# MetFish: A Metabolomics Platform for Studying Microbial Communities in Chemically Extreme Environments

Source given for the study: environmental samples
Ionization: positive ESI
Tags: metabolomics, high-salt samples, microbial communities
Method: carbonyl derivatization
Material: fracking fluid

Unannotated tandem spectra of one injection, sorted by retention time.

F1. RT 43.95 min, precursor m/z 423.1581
strong (>30%): 189.990 203.076
medium (5-30%): 171.104 188.053 202.068 204.079 234.040 235.048
weak (<5%): 219.017

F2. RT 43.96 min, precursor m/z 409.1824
strong (>30%): 57.071 116.053 172.115
medium (5-30%): 59.991 203.076 204.088
weak (<5%): 55.055 89.042 128.143 205.071

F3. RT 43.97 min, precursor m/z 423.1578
strong (>30%): 189.990 203.076
medium (5-30%): 171.104 188.053 202.068 204.079 234.040 235.048
weak (<5%): 219.017

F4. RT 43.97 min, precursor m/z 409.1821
strong (>30%): 57.071 116.053 172.115
medium (5-30%): 59.991 89.042 203.076 204.088
weak (<5%): 205.072

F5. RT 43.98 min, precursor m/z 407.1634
strong (>30%): 203.076
medium (5-30%): 188.052 202.068 204.078 235.048
weak (<5%): 172.115

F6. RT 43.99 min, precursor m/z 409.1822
strong (>30%): 57.071 116.053 172.115
medium (5-30%): 59.991 89.042 203.076 204.089 205.071
weak (<5%): 55.055 128.144

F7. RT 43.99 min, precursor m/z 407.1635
strong (>30%): 203.076
medium (5-30%): 188.053 202.068 235.048
weak (<5%): 172.116 204.078

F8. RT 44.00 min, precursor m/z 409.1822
strong (>30%): 57.071 116.053 172.115
medium (5-30%): 59.991 89.042 203.076 204.089 205.070
weak (<5%): 55.055 188.053

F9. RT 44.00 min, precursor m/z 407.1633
strong (>30%): 203.076
medium (5-30%): 188.053 202.068 235.048
weak (<5%): 204.078

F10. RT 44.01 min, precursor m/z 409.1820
strong (>30%): 57.071 116.053 172.115
medium (5-30%): 59.991 89.042 203.076 204.089 205.071
weak (<5%): 55.055 128.143

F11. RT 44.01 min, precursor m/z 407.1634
strong (>30%): 203.076
medium (5-30%): 188.053 202.068 235.048
weak (<5%): 204.078

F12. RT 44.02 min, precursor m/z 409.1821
strong (>30%): 57.071 116.053 172.115 203.076
medium (5-30%): 59.991 202.068 204.088
weak (<5%): 89.042 188.053 205.072

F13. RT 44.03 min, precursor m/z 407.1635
strong (>30%): 203.076
medium (5-30%): 188.053 202.068 235.048
weak (<5%): 172.115 204.078

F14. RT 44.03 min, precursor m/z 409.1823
strong (>30%): 57.071 116.053 172.115 203.076
medium (5-30%): 59.991 89.042 188.053 202.068 204.089 205.071

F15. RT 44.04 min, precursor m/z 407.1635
strong (>30%): 203.076
medium (5-30%): 188.053 202.068 235.048
weak (<5%): 172.115 204.078

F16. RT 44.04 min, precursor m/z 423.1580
strong (>30%): 189.990 203.076
medium (5-30%): 171.104 188.053 202.068 204.079 234.040 235.048
weak (<5%): 219.017

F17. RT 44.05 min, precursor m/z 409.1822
strong (>30%): 57.071 116.053 172.115 203.076
medium (5-30%): 59.991 89.042 188.052 202.068 204.086 205.071

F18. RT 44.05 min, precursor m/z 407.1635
strong (>30%): 203.076
medium (5-30%): 188.053 202.068 235.048
weak (<5%): 172.115 204.078

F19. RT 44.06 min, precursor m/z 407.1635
strong (>30%): 203.076
medium (5-30%): 188.053 202.068 204.079 235.048
weak (<5%): 172.115

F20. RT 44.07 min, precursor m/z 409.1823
strong (>30%): 57.071 116.053 172.115 203.076
medium (5-30%): 59.991 89.042 188.053 202.068 204.087 205.071

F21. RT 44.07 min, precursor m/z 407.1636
strong (>30%): 203.076
medium (5-30%): 188.053 202.068 204.078 235.048

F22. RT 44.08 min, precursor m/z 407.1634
strong (>30%): 203.076
medium (5-30%): 188.053 202.068 235.048
weak (<5%): 204.079

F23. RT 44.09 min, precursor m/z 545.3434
strong (>30%): 545.343
weak (<5%): 171.104 174.090 236.075 257.870 302.856 388.329

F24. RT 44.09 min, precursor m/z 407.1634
strong (>30%): 203.076
medium (5-30%): 188.053 202.068 235.048
weak (<5%): 204.078

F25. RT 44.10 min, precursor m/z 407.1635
strong (>30%): 203.076
medium (5-30%): 188.053 202.068 235.048
weak (<5%): 204.079

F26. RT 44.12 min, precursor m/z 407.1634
strong (>30%): 203.076
medium (5-30%): 188.053 202.068 204.079 235.048

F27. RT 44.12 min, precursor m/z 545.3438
strong (>30%): 545.343
weak (<5%): 151.926 236.074 292.355

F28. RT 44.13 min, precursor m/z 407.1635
strong (>30%): 203.076
medium (5-30%): 188.053 202.068 235.048
weak (<5%): 204.078

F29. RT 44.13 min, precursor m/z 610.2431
strong (>30%): 57.071 116.053 172.115
medium (5-30%): 59.991 89.043 204.087
weak (<5%): 55.055 130.068

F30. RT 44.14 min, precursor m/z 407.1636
strong (>30%): 203.076
medium (5-30%): 188.053 202.068 204.079 235.048

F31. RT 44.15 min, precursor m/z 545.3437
strong (>30%): 545.343
weak (<5%): 61.717 72.496 89.437 349.632

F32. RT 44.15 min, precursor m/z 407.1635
strong (>30%): 203.076
medium (5-30%): 188.053 202.068 235.048
weak (<5%): 204.079

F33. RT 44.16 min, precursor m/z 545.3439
strong (>30%): 545.343
weak (<5%): 171.103 180.173

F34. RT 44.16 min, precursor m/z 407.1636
strong (>30%): 203.076
medium (5-30%): 188.053 202.068 235.048
weak (<5%): 204.079

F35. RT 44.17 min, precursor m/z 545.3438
strong (>30%): 545.342
weak (<5%): 79.015 96.899 101.886 170.096 174.091 179.781 243.143 329.082 525.952

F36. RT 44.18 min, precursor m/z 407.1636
strong (>30%): 203.076
medium (5-30%): 188.053 202.068 235.048
weak (<5%): 204.078

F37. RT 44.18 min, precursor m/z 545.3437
strong (>30%): 545.343
weak (<5%): 170.096 174.091

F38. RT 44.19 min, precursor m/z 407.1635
strong (>30%): 203.076
medium (5-30%): 188.053 202.068 204.079 235.048

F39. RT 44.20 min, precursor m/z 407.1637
strong (>30%): 203.076
medium (5-30%): 188.053 202.068 204.079 235.048

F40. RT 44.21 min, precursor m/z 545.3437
strong (>30%): 545.343
weak (<5%): 62.000 93.890 170.096 174.091 182.826 236.073 445.244

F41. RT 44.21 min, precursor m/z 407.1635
strong (>30%): 203.076
medium (5-30%): 188.053 202.068 235.048
weak (<5%): 204.078

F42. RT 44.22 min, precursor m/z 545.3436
strong (>30%): 545.343
weak (<5%): 57.070 78.109 170.096 171.104 203.156 236.074 414.466

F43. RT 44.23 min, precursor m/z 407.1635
strong (>30%): 203.076
medium (5-30%): 188.053 202.068 204.079 235.048

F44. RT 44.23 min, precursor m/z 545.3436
strong (>30%): 545.342
weak (<5%): 72.905 111.958 170.096 171.104 174.091 202.086 218.065 277.077 291.897

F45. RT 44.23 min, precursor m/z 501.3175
strong (>30%): 501.316
medium (5-30%): 70.053 429.022

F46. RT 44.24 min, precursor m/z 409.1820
strong (>30%): 57.071 116.053 172.115 203.076 204.079
medium (5-30%): 59.991 188.053 202.068 205.071 237.043

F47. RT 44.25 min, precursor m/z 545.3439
strong (>30%): 545.343
medium (5-30%): 170.096
weak (<5%): 171.105 174.091 228.804 236.074 347.066 459.253

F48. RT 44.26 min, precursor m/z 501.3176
strong (>30%): 501.317
weak (<5%): 64.969 422.902

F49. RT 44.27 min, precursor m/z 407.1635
strong (>30%): 203.076
medium (5-30%): 188.053 202.068 235.048
weak (<5%): 204.078

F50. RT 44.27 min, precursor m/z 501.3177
strong (>30%): 501.316
weak (<5%): 121.976 223.982 421.721

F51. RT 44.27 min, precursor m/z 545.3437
strong (>30%): 545.342
medium (5-30%): 170.096
weak (<5%): 106.986 155.028 171.104 174.091 334.745 366.396 431.925

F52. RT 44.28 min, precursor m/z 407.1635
strong (>30%): 203.076
medium (5-30%): 188.053 202.068 204.079 235.048

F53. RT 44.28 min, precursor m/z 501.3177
strong (>30%): 501.316
medium (5-30%): 236.073
weak (<5%): 141.906 251.975 280.691 314.096

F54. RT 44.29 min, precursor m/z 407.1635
strong (>30%): 203.076
medium (5-30%): 188.053 202.068 235.048
weak (<5%): 204.079

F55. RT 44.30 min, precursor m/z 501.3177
strong (>30%): 501.315
medium (5-30%): 57.071 109.101 130.159
weak (<5%): 81.024 134.136 188.995 236.073 240.175 331.689

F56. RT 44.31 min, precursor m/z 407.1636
strong (>30%): 203.076
medium (5-30%): 188.053 202.068 235.048
weak (<5%): 204.078

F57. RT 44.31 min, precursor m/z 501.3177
strong (>30%): 501.317
weak (<5%): 130.159 186.993 236.073 264.850 398.888 461.109 474.713

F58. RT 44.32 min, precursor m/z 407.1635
strong (>30%): 203.076
medium (5-30%): 188.053 202.068 204.079 235.048

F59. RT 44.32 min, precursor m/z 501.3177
strong (>30%): 501.317
medium (5-30%): 218.065 236.074 273.993
weak (<5%): 121.903 148.996 274.242

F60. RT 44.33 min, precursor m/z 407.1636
strong (>30%): 203.076
medium (5-30%): 188.053 202.068 235.048
weak (<5%): 204.079
